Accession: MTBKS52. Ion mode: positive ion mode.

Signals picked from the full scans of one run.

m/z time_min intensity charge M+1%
169.980 11.80 1.0e1 - -
286.913 11.80 8.1e0 - -
114.973 11.80 7.1e0 - -
130.970 11.81 3.0e1 - -
158.006 11.81 1.1e1 - -
130.010 11.81 7.1e0 - -
102.509 11.81 3.0e0 - -
101.510 11.82 7.1e0 - -
166.987 11.83 1.1e1 - -
279.235 11.84 2.1e1 - -
137.964 11.84 1.2e1 - -
140.997 11.85 2.5e1 - -
101.077 11.86 8.0e0 - -
257.899 11.86 3.0e0 - -
170.971 11.86 2.0e0 - -
112.518 11.86 2.8e1 - -
159.968 11.86 1.5e1 - -
156.992 11.87 1.9e1 - -
153.969 11.87 1.2e1 - -
101.011 11.87 8.1e0 - -
176.976 11.87 5.1e0 - -
579.281 11.89 1.0e1 - -
498.409 11.90 1.7e1 - -
101.067 11.90 6.1e0 - -
485.739 11.90 2.0e0 - -
313.245 11.91 1.8e1 - -
156.986 11.91 1.4e1 - -
258.900 11.91 1.2e1 - -
757.620 11.91 2.0e0 - -
484.393 11.92 3.1e1 - -
182.202 11.92 3.0e0 - -
127.459 11.92 3.0e0 - -
366.330 11.93 3.1e1 - -
402.292 11.93 1.8e1 - -
101.508 11.93 1.2e1 - -
542.423 11.93 9.1e0 - -
102.087 11.93 7.1e0 - -
188.985 11.93 6.1e0 - -
280.897 11.93 3.0e0 - -
117.958 11.94 1.3e1 - -
144.987 11.94 9.1e0 - -
244.886 11.94 6.1e0 - -
108.021 11.94 3.0e0 - -
380.324 11.95 2.8e1 - -
112.520 11.95 2.7e1 - -
358.264 11.95 1.4e1 - -
114.972 11.95 1.2e1 - -
367.328 11.95 1.1e1 - -
303.892 11.95 9.8e0 - -
114.016 11.95 9.1e0 - -
185.996 11.95 7.1e0 - -
130.969 11.97 3.4e1 - -
103.968 11.97 4.1e0 - -
256.923 11.97 1.5e1 - -
158.002 11.97 1.0e1 - -
127.967 11.97 8.1e0 - -
200.001 11.97 6.1e0 - -
102.126 11.97 4.1e0 - -
142.990 11.98 1.9e1 - -
103.953 11.98 3.0e0 - -
100.013 11.99 2.1e1 - -
349.295 11.99 1.2e1 - -
410.354 12.00 3.4e1 - -
371.276 12.00 1.5e1 - -
169.984 12.00 1.1e1 - -
108.959 12.00 7.1e0 - -
224.999 12.00 6.1e0 - -
102.509 12.01 5.1e0 - -
115.965 12.02 3.2e1 - -
117.963 12.02 1.2e1 - -
138.980 12.02 1.5e1 - -
125.968 12.02 1.4e1 - -
579.303 12.03 1.4e1 - -
411.350 12.03 8.1e0 - -
101.073 12.03 8.1e0 - -
467.355 12.03 7.1e0 - -
214.883 12.04 3.0e0 - -
178.988 12.05 1.1e1 - -
159.968 12.06 1.4e1 - -
160.978 12.07 7.1e0 - -
114.019 12.07 6.6e0 - -
109.024 12.08 6.1e0 - -
484.379 12.08 2.0e1 - -
349.307 12.08 1.1e1 - -
243.887 12.09 2.6e1 - -
158.009 12.09 9.5e0 - -
391.814 12.09 6.1e0 - -
115.967 12.10 3.3e1 - -
154.989 12.13 2.6e1 - -
371.279 12.13 1.4e1 - -
101.507 12.13 8.1e0 - -
277.194 12.13 1.1e1 - -
149.958 12.13 5.1e0 - -
380.333 12.14 1.6e1 - -
282.910 12.14 1.2e1 - -
454.292 12.15 2.7e1 - -
424.368 12.15 1.2e1 - -
437.347 12.15 8.3e0 - -
284.917 12.16 1.8e1 - -
101.063 12.16 7.6e0 - -
410.347 12.17 2.1e1 - -
111.981 12.18 1.7e1 - -
137.968 12.19 2.0e1 - -
108.021 12.19 7.1e0 - -
396.340 12.19 2.4e1 - -
440.362 12.19 2.3e1 - -
140.952 12.19 1.8e1 - -
411.354 12.19 8.3e0 - -
313.903 12.20 1.2e1 - -
126.967 12.20 1.0e1 - -
243.892 12.21 2.4e1 - -
181.987 12.21 5.1e0 - -
335.282 12.22 3.7e1 - -
163.987 12.22 1.2e1 - -
141.001 12.23 2.5e1 - -
158.009 12.23 1.0e1 - -
101.077 12.23 8.1e0 - -
358.275 12.23 7.1e0 - -
114.018 12.23 6.6e0 - -
416.312 12.23 6.1e0 - -
142.989 12.24 1.3e1 - -
371.270 12.24 1.3e1 - -
101.009 12.24 9.1e0 - -
113.017 12.24 2.6e1 - -
243.887 12.24 2.2e1 - -
110.517 12.24 1.4e1 - -
108.965 12.24 1.3e1 - -
195.994 12.24 9.7e0 - -
102.128 12.24 7.1e0 - -
179.996 12.24 5.1e0 - -
128.952 12.25 3.2e1 - -
125.970 12.25 1.6e1 - -
187.984 12.25 1.2e1 - -
131.973 12.25 3.0e0 - -
146.998 12.25 3.0e0 - -
154.993 12.26 2.4e1 - -
159.968 12.28 1.4e1 - -
215.900 12.29 2.0e0 - -
284.920 12.30 1.3e1 - -
163.991 12.30 1.2e1 - -
145.954 12.31 1.8e1 - -
321.911 12.31 3.0e0 - -
438.384 12.31 3.0e0 - -
460.341 12.32 3.0e0 - -
190.962 12.32 2.0e0 - -
454.370 12.33 9.1e0 - -
112.165 12.33 3.0e0 - -
165.991 12.34 3.1e1 - -
139.466 12.34 6.1e0 - -
102.096 12.34 5.1e0 - -
199.987 12.34 5.1e0 - -
243.891 12.35 2.7e1 - -
201.014 12.35 1.0e1 - -
204.974 12.35 4.8e0 - -
112.117 12.35 3.0e0 - -
564.666 12.35 2.0e0 - -
463.736 12.35 2.0e0 - -
156.998 12.37 1.4e1 - -
144.984 12.38 1.2e1 - -
556.453 12.38 9.1e0 - -
112.105 12.39 3.0e0 - -
113.515 12.39 3.0e0 - -
137.967 12.40 1.8e1 - -
101.508 12.40 1.2e1 - -
102.128 12.40 5.7e0 - -
100.093 12.40 2.0e0 - -
124.956 12.41 1.3e1 - -
112.519 12.41 2.7e1 - -
145.954 12.41 2.5e1 - -
523.370 12.41 2.5e1 - -
284.916 12.41 1.5e1 - -
180.963 12.42 3.0e0 - -
101.072 12.43 1.2e1 - -
151.980 12.43 7.1e0 - -
153.975 12.44 1.5e1 - -
100.011 12.44 1.4e1 - -
445.793 12.44 2.0e0 - -
415.305 12.45 5.1e0 - -
244.890 12.46 1.0e1 - -
108.965 12.46 1.0e1 - -
100.959 12.46 5.1e0 - -
111.854 12.46 4.1e0 - -
165.985 12.46 3.1e1 - -
169.987 12.46 8.1e0 - -
223.989 12.47 3.0e1 - -
621.283 12.47 4.1e0 - -
231.944 12.47 4.1e0 - -
509.690 12.47 3.0e0 - -
257.912 12.47 3.0e0 - -
523.356 12.48 1.7e1 - -
254.912 12.49 7.8e0 - -
201.011 12.49 6.1e0 - -
103.958 12.49 4.1e0 - -
131.535 12.49 3.0e0 - -
145.960 12.50 2.0e1 - -
137.970 12.50 1.8e1 - -
125.971 12.50 1.5e1 - -
468.397 12.50 1.1e1 - -
149.954 12.50 6.1e0 - -
276.046 12.50 6.1e0 - -
